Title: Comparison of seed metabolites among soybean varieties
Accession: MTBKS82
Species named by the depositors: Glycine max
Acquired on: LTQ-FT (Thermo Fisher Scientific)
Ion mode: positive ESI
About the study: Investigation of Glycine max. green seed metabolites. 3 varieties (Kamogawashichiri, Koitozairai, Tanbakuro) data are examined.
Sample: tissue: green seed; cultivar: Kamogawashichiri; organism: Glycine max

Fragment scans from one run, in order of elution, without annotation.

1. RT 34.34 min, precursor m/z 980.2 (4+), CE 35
1216.2	100
1273.8	58
934.0	53
1274.8	47
955.5	44
1215.4	37
1154.1	35
934.8	34
956.4	33
1201.7	24
951.7	23
1217.1	22
1267.9	22
929.6	21
949.1	21
1207.2	21
1258.3	19
932.6	19
957.6	17
1183.0	17
1226.4	17
963.1	16
1208.0	15
927.3	15
943.7	14
1268.8	14
1169.1	14
1259.4	14
964.9	13
950.1	13
1206.2	12
961.2	11
1192.0	11
1210.6	11
1275.8	11
1260.1	10

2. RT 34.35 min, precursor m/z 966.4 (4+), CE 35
919.9	100
1216.8	66
1216.0	65
941.4	42
1254.9	37
1255.8	32
1207.0	31
937.5	28
950.7	21
1183.3	21
921.0	20
894.9	20
1154.1	19
933.8	19
951.5	18
942.1	18
1217.4	16
934.8	15
1206.1	15
912.9	14
1155.3	13
922.4	12
1133.2	12
944.0	12
1207.8	12
915.0	11
1201.0	11
916.1	11
1234.7	11
1210.0	10
904.3	9
1202.8	9
1249.2	9
1250.1	9
1202.1	9
1171.1	9

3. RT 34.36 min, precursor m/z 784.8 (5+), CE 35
956.3	100
955.6	29
944.4	21
765.0	10
952.5	9
919.4	5
951.5	4
948.7	4
943.5	4
938.2	3
759.4	2
742.1	2
912.5	2
905.4	2
939.0	2

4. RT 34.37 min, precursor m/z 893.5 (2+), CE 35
742.8	100
725.0	97
581.4	94
423.5	75
760.9	63
752.3	58
567.0	42
599.2	36
405.3	33
585.1	31
441.2	29
743.6	25
616.9	24
761.7	21
673.5	21
664.2	20
966.8	19
584.3	18
827.2	14
424.5	11
407.4	10
395.5	9
610.5	8
617.6	7
665.1	7
582.5	6
1025.2	6
937.0	6
745.4	6
693.2	6
549.2	6
666.3	5
725.8	5
442.8	5
393.4	5
1031.1	4

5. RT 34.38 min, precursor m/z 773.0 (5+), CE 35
941.7	100
942.6	29
929.6	17
930.2	12
753.7	7
938.0	7
934.4	7
904.8	5
943.3	4
930.8	4
905.8	3
880.7	3
937.0	2
923.5	2

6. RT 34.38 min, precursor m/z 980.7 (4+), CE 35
1216.0	100
1216.9	73
1274.5	57
934.6	51
1273.8	36
1207.3	31
962.5	30
955.8	27
950.8	26
944.0	24
957.5	24
1268.5	24
1206.5	24
956.6	21
1154.9	21
1201.2	21
1275.5	20
961.8	20
1212.5	18
951.5	16
1258.6	15
948.8	15
1183.2	15
916.0	14
1145.3	14
1267.8	14
933.8	14
949.5	14
965.5	14
1269.1	12
1210.0	12
944.9	12
1269.8	12
952.3	11
941.7	11
1211.5	10

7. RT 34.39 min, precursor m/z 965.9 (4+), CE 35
920.0	100
941.6	99
1216.8	79
1215.9	75
1206.4	48
1255.1	42
950.7	35
1207.5	34
1201.6	29
1177.5	24
1249.4	23
934.5	22
1255.8	21
1210.1	21
915.5	21
1245.6	19
1193.7	16
1145.0	16
936.9	15
1148.7	14
895.4	13
1099.7	13
1221.3	12
946.8	12
1256.5	12
1153.9	12
1239.1	12
1164.4	11
1197.7	11
1184.3	11
905.7	11
1187.9	11
926.4	11
938.5	11
883.5	11
944.4	11

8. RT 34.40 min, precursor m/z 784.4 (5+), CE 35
956.3	100
944.3	24
955.5	11
765.2	9
952.5	6
951.4	5
938.1	4
949.3	4
919.2	3
943.5	2

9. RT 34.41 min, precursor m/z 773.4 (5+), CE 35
941.9	100
929.8	15
753.8	8
937.5	6
930.6	5
938.6	5
904.8	5
934.6	4
905.9	3
917.0	2
923.6	2

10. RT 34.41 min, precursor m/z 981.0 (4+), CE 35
1216.7	100
955.8	84
1215.9	76
1274.2	67
934.5	61
933.8	41
1275.0	37
1154.7	34
1153.8	32
944.2	29
901.1	28
948.7	28
1206.6	27
956.9	26
1207.3	26
1268.5	23
1192.2	23
929.4	23
1210.5	23
1212.9	22
1249.1	21
1183.9	20
935.4	20
1258.8	19
939.7	19
961.3	19
950.9	18
1212.3	18
1183.0	18
1201.4	18
1200.8	17
1217.6	17
951.8	17
957.6	17
964.3	16
930.2	16

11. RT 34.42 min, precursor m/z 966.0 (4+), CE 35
1216.1	100
919.7	52
920.6	49
1217.0	42
941.7	41
1255.2	39
950.8	33
943.9	32
1153.8	27
1206.6	23
942.7	20
934.7	19
912.9	19
1239.1	19
1245.9	17
905.2	16
1234.7	15
1201.0	14
1207.8	13
1193.5	13
937.1	13
1154.9	12
1256.2	12
902.1	12
1182.9	11
1174.7	11
916.8	10
1246.8	10
1146.4	10
895.0	10
1144.2	9
929.7	9
1184.1	9
1159.4	9
880.5	9
1209.8	8

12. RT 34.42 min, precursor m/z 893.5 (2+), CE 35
581.3	100
725.1	93
761.1	57
423.3	46
599.4	45
742.9	41
567.0	39
584.9	36
827.6	32
405.5	27
966.2	27
752.6	25
664.3	24
617.0	22
441.4	21
673.3	19
1283.3	18
967.6	18
745.3	16
743.8	13
424.4	12
746.2	12
1075.4	12
726.1	12
849.8	10
582.6	9
805.1	8
858.6	8
741.8	8
565.2	7
600.3	7
615.4	6
634.4	6
1325.6	6
1026.2	6
761.9	6

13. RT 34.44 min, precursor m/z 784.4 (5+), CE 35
956.3	100
943.8	12
955.4	11
944.6	10
764.8	7
953.0	7
951.5	3
938.3	3
949.0	3
918.9	3
759.4	3
765.6	3
912.2	2
952.2	2

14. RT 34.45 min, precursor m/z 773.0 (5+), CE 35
941.9	100
929.9	15
753.7	10
938.2	8
941.3	8
905.5	6
923.9	5
934.2	5
929.3	4
934.8	4
930.8	3
943.3	3
939.0	3
937.2	2
904.9	2

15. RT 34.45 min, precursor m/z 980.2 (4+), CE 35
1216.0	100
1274.7	96
1216.8	69
934.6	69
1206.9	40
956.4	39
929.7	35
955.6	34
1273.8	32
933.8	30
951.5	30
962.1	28
1268.7	28
1201.6	27
1154.0	25
1154.9	23
950.6	21
1212.5	21
1207.9	20
1217.4	17
1259.0	17
1225.2	16
948.9	16
1210.5	16
1249.0	15
927.8	15
905.4	15
1269.7	15
926.9	14
1183.3	14
1276.0	14
1170.5	13
1200.8	12
919.6	12
1258.1	12
948.0	11

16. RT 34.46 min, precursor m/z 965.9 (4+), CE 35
919.9	100
1216.3	91
1255.3	68
951.4	43
1207.0	43
941.4	41
1217.1	34
920.8	34
942.3	32
1215.6	32
1206.0	31
913.2	27
1193.0	25
1245.7	21
1210.4	21
930.3	20
1182.7	19
1202.3	18
1200.7	18
915.6	17
944.2	16
1249.0	16
1239.7	15
1201.6	15
1173.8	14
1153.7	14
940.4	14
1199.5	14
1178.4	13
1167.1	13
1135.1	12
934.9	12
937.8	12
1218.1	11
1168.4	11
916.6	11

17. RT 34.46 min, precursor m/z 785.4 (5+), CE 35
956.1	100
943.9	11
952.7	6
765.2	6
944.7	5
951.6	4
938.4	4
919.4	3
948.7	3
957.8	2

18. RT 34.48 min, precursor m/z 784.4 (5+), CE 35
955.9	100
956.6	50
944.4	17
765.0	11
952.8	10
943.7	9
951.6	5
919.1	4
949.2	3
948.5	3
934.1	3
939.3	3
919.7	3
937.8	2
905.8	2
759.3	2
750.0	2

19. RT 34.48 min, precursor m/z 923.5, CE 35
423.3	100
581.3	78
725.2	53
567.1	35
405.5	21
599.3	19
743.0	16
365.4	10
441.3	9
566.4	6
549.1	5
585.2	4
424.3	3
363.4	3
451.4	2
582.2	2

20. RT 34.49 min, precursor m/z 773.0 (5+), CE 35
941.9	100
929.7	14
753.6	8
930.5	7
938.2	6
905.1	5
937.1	4
923.9	4
916.9	3
929.1	2
754.6	2
748.0	2

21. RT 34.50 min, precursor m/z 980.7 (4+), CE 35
934.2	100
1216.0	89
1274.0	82
1216.8	56
1206.7	46
955.8	40
929.8	36
1274.7	35
956.6	31
935.1	27
1268.0	25
952.1	25
1201.5	23
1154.5	23
951.1	21
927.2	21
1196.0	19
1207.6	19
1275.4	18
1258.6	18
962.4	17
948.6	17
1144.5	16
1183.1	15
1202.9	15
1259.4	14
905.3	14
1212.6	13
1133.0	13
924.0	13
928.1	13
1244.6	12
1225.1	12
1210.6	12
1153.4	12
919.4	11

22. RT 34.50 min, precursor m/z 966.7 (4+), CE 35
920.1	100
1255.0	72
1216.5	63
1215.8	49
941.2	46
1217.2	43
1255.7	37
950.7	35
942.2	34
1206.3	29
1154.2	28
1207.1	26
934.6	24
1183.0	21
1239.9	18
913.2	18
1201.2	17
1239.0	16
929.9	16
1192.6	15
1135.1	15
1184.1	15
951.5	14
937.5	14
1193.4	13
905.1	13
1254.1	13
948.4	12
1161.0	12
1150.3	11
1173.7	11
1190.2	11
1234.5	11
1208.1	11
1202.2	9
1164.7	9

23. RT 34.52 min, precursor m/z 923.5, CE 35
423.5	100
581.3	79
725.1	68
567.0	53
405.4	33
599.4	23
743.1	18
422.9	10
549.3	10
585.0	7
365.5	6
441.3	5
440.7	3
351.3	2
269.2	2

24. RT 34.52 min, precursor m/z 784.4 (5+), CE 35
956.4	100
955.7	38
944.4	23
765.1	11
943.7	6
919.2	6
951.7	6
952.7	6
948.9	4
938.2	4
939.2	3
949.7	2
912.5	2

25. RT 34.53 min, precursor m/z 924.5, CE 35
423.4	100
581.3	73
725.1	72
567.0	46
582.4	23
424.3	20
599.2	19
405.4	19
726.2	17
743.1	15
568.0	13
549.3	11
600.3	7
406.5	6
365.4	6
744.2	5
585.0	5
441.2	4
550.4	3

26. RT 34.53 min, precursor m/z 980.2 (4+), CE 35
1216.6	100
933.9	69
1216.0	68
1274.7	41
934.7	34
955.9	34
961.9	33
1264.7	31
927.4	27
1201.3	26
1273.8	26
1153.8	25
1259.2	24
1215.1	23
1206.7	21
1269.4	21
1268.3	20
929.7	19
1258.1	19
958.7	18
956.6	18
937.3	17
1225.1	16
923.1	16
1196.3	15
1276.5	15
1217.3	15
943.8	14
951.5	14
952.6	14
1212.1	14
913.6	13
1210.3	13
1207.5	13
1182.8	12
1221.0	11

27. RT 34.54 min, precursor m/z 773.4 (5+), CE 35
941.9	100
929.9	20
753.6	6
938.6	4
935.0	4
904.9	4
930.7	3
905.5	3
924.1	3
941.1	3
937.7	3
748.1	3
934.4	3
754.2	3
937.1	2

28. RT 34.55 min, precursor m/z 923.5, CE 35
423.4	100
581.3	70
725.3	53
567.1	33
405.4	23
743.0	15
599.5	15
549.3	8
566.5	7
585.1	7
365.3	4
724.6	4
440.9	3
598.8	3
441.5	3

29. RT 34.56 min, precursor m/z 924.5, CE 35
423.4	100
581.3	80
725.1	73
567.1	48
424.5	27
405.4	26
582.4	25
726.3	22
599.3	22
743.0	20
568.1	13
584.9	10
549.2	9
600.2	8
566.4	7
744.2	7
406.5	6
441.3	6
365.5	4

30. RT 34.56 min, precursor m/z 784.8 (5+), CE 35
956.3	100
955.5	16
943.8	12
944.5	11
765.1	8
952.4	7
951.6	5
948.9	3
938.6	3
919.1	2
919.8	2
742.2	2
953.2	2
905.2	2
937.9	2
759.4	2

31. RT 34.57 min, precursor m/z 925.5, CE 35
423.4	100
581.4	70
725.2	67
567.0	56
424.4	33
582.4	32
726.2	29
405.4	23
599.2	20
743.1	19
568.0	16
406.5	9
441.3	8
600.4	7
727.2	7
744.3	6
549.1	6
365.5	6
583.4	5
585.2	5
425.3	3
550.3	3
761.0	2
442.4	2
569.0	2
742.3	2

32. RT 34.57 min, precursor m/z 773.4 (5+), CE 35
942.0	100
929.9	23
941.2	15
753.7	9
938.0	6
929.3	5
934.9	4
904.8	4
905.6	4
934.1	3
938.9	3
937.1	3
924.5	3
748.0	3
923.7	3
927.1	2
916.9	2

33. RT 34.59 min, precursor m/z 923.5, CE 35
423.4	100
581.3	69
725.3	52
567.0	46
405.4	26
599.4	18
743.1	15
365.4	7
441.2	7
549.1	6
724.6	5
585.3	4
566.4	3
424.5	3
451.6	3
582.5	2

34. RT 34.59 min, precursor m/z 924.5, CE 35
423.4	100
725.1	67
581.4	64
566.9	48
424.5	29
582.3	28
405.3	23
726.1	22
599.3	21
743.1	19
568.1	15
600.2	10
549.1	8
365.4	7
406.5	7
744.1	6
441.1	5
585.0	4
566.3	3
550.3	3
366.3	3
580.7	3
441.7	2

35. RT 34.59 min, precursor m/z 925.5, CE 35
423.4	100
725.2	76
581.3	74
567.0	46
424.4	37
582.4	31
726.2	30
405.4	27
599.4	21
743.1	18
568.1	15
600.4	10
744.1	9
406.4	9
566.4	8
584.9	7
365.4	6
549.2	6
583.4	6
727.3	5
441.3	4
586.0	4
742.4	3
569.2	3
550.2	3
425.4	3
761.1	3
442.3	2
407.4	2

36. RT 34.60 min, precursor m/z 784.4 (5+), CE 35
956.2	100
944.2	18
765.0	7
952.5	6
938.4	5
919.3	4
951.6	3
945.2	3
765.8	2

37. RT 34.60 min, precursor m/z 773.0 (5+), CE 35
941.9	100
929.8	20
753.9	7
905.2	6
937.9	6
934.8	5
931.0	2
923.8	2
753.3	2
938.9	2
937.0	2

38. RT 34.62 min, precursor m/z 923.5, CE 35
423.4	100
581.4	86
725.1	65
567.0	51
405.4	29
743.1	21
599.3	18
585.1	7
441.4	6
549.1	6
365.4	6
582.5	3
761.0	3
451.4	2
403.6	2

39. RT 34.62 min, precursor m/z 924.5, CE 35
423.4	100
581.3	69
725.2	64
567.0	40
405.3	26
424.4	25
582.5	21
743.0	20
726.3	18
599.4	15
568.1	9
365.4	7
585.1	6
549.1	6
600.4	6
441.2	6
406.5	5
566.3	5
744.2	4

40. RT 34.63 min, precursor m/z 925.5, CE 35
423.4	100
725.2	71
581.4	70
567.1	42
582.4	31
424.4	30
726.2	25
405.3	24
743.1	18
599.3	17
568.0	14
600.4	10
406.4	8
365.4	7
549.1	7
441.2	7
585.1	6
727.3	6
583.4	5
744.1	4
566.4	4
425.4	4
550.1	4
442.0	3
584.5	2
407.5	2
568.8	2
